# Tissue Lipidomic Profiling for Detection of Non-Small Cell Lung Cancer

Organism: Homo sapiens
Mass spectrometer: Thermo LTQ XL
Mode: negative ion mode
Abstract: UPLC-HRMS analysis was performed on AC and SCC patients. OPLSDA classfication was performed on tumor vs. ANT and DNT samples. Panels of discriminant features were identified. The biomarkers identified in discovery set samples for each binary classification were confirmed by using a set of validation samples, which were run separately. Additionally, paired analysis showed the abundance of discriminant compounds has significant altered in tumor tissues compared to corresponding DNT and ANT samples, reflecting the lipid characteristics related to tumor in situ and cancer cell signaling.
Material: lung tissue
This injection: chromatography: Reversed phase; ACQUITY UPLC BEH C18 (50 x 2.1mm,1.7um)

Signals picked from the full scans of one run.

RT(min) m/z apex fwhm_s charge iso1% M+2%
12.18 154.9727 1.7e5 70 - - -
12.18 163.9072 1.4e5 56 - - -
12.18 147.0302 8.8e4 79 - - -
12.18 532.1775 7.5e4 150 - - -
12.18 348.9576 5.8e4 190 - - -
12.18 214.0616 5.2e4 246 - - -
12.18 265.0733 4.5e4 25 - - -
12.18 172.0144 4.4e4 35 - - -
12.20 426.1257 3.1e5 90 - - -
12.20 226.9781 1.5e5 73 - - -
12.20 801.5319 6.4e4 32 - - -
12.20 198.0778 6.3e4 88 - - -
12.20 415.1096 4.8e4 16 - - -
12.22 781.5954 1.1e5 25 - - -
12.22 175.0616 9.4e4 180 - - -
12.22 501.0922 7.7e4 46 - - -
12.22 213.0775 6.6e4 235 - - -
12.22 256.9550 6.2e4 88 - - -
12.22 191.0566 5.5e4 132 - - -
12.22 358.9521 4.7e4 57 - - -
12.22 188.0821 4.4e4 64 - - -
12.22 868.6460 4.3e4 20 - - -
12.22 134.0235 4.3e4 25 - - -
12.24 195.0244 1.9e5 76 - - -
12.24 920.6773 5.4e4 30 - - -
12.24 200.0822 5.2e4 169 - - -
12.24 247.0623 4.6e4 20 - - -
12.24 187.0505 4.6e4 76 - - -
12.26 118.0397 2.0e5 265 - - -
12.26 144.0267 1.2e5 54 - - -
12.26 172.8293 1.1e5 51 - - -
12.26 149.0233 6.8e4 180 - - -
12.26 239.0572 6.3e4 320 - - -
12.28 163.0251 2.4e5 335 - - -
12.28 171.0667 1.6e5 288 - - -
12.28 112.9810 1.2e5 7 - - -
12.28 168.0557 1.1e5 214 - - -
12.28 733.5446 9.8e4 30 1 49 -
12.28 683.5291 7.3e4 28 - - -
12.28 237.0778 5.5e4 237 - - -
12.28 250.0733 4.9e4 35 - - -
12.28 175.0140 4.5e4 14 - - -
12.30 142.0399 3.9e5 276 - - -
12.30 225.0125 3.7e5 200 - - -
12.30 197.9625 2.8e5 69 - - -
12.30 406.1092 1.2e5 103 - - -
12.30 212.0573 8.0e4 54 - - -
12.30 189.0297 6.1e4 280 - - -
12.30 211.0255 5.2e4 175 - - -
12.30 885.5512 5.2e4 16 - - -
12.32 146.9648 2.6e5 51 - - -
12.32 170.8323 2.3e5 53 - - -
12.32 168.8353 1.5e5 48 - - -
12.32 232.9880 8.8e4 247 - - -
12.32 292.0552 8.0e4 84 - - -
12.32 180.0558 6.3e4 331 - - -
12.32 174.8279 6.1e4 40 - - -
12.32 232.0623 4.5e4 26 - - -
12.32 307.0665 4.5e4 16 - - -
12.34 187.0617 1.3e5 245 - - -
12.34 160.8410 8.9e4 13 - - -
12.34 165.9051 7.6e4 69 - - -
12.34 201.0773 6.9e4 238 - - -
12.34 219.0409 6.6e4 53 - - -
12.34 362.7146 4.7e4 58 - - -
12.36 148.0505 2.8e5 324 - - -
12.36 149.0345 1.2e5 259 - - -
12.36 117.0194 6.7e4 11 - - -
12.36 238.0366 4.2e4 26 - - -
12.38 147.0552 1.2e5 310 - - -
12.38 148.0141 6.4e4 112 - - -
12.38 273.0607 6.3e4 86 - - -
12.38 212.9873 4.6e4 30 - - -
12.40 140.0242 2.6e5 333 - - -
12.40 702.5452 2.3e5 27 1 38 -
12.40 190.0614 5.8e4 253 - - -
12.40 301.0556 5.2e4 30 - - -
12.42 106.0397 2.4e5 265 - - -
12.42 112.9810 1.3e5 12 - - -
12.42 212.0824 5.1e4 15 - - -
12.42 234.0417 5.0e4 56 - - -
12.44 318.7374 1.8e5 53 - - -
12.44 182.0463 1.3e5 260 - - -
12.44 1178.7807 1.2e5 27 - - -
12.44 369.1210 6.4e4 212 - - -
12.44 266.0395 4.9e4 74 - - -
12.44 723.5177 4.2e4 21 - - -
12.46 109.0394 3.9e5 291 - - -
12.46 794.6142 8.8e4 30 - - -
12.46 530.1777 8.1e4 141 - - -
12.46 236.0285 7.7e4 95 - - -
12.46 257.8420 7.4e4 35 - - -
12.46 228.7983 6.7e4 74 - - -
12.46 241.0727 5.5e4 99 - - -
12.46 704.5483 4.7e4 13 - - -
12.47 134.0348 4.1e5 286 1 8 -
12.47 316.7392 3.6e5 51 - - -
12.47 131.0353 2.6e5 244 - - -
12.47 255.8438 1.4e5 54 - - -
12.47 215.8372 8.1e4 101 - - -
